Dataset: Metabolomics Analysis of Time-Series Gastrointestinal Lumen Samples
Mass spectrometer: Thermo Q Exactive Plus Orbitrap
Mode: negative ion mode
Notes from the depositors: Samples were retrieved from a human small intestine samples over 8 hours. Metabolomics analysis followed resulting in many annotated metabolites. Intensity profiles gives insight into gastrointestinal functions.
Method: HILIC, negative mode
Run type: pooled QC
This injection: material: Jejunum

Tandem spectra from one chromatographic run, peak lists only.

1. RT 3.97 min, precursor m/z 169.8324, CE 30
132.8662 32
134.8636 100
169.8323 30

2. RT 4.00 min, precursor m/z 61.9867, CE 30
61.9867 100

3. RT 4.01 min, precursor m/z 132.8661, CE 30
55.1847 2
55.3066 2
58.7788 2
85.6488 2
90.1528 2
97.5996 2
111.4668 2
132.8661 100

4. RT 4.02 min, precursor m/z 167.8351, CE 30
124.0393 7
132.8661 100
167.8349 20

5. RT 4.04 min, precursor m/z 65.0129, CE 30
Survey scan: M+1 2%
64.0051 2
64.9441 1
65.0129 100

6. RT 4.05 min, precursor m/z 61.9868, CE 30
61.9867 100

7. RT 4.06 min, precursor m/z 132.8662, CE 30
94.8068 2
101.8801 2
132.8661 100

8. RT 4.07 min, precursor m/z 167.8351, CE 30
132.8661 100
167.8349 18

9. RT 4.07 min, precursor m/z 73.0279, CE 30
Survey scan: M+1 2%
64.3862 5
73.0279 100

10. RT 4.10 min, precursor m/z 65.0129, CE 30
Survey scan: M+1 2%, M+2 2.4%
57.8981 1
65.0129 100

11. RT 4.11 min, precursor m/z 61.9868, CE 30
61.9867 100

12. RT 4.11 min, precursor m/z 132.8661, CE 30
74.7047 2
84.4670 2
118.1484 2
118.2777 2
118.4738 2
132.8661 100
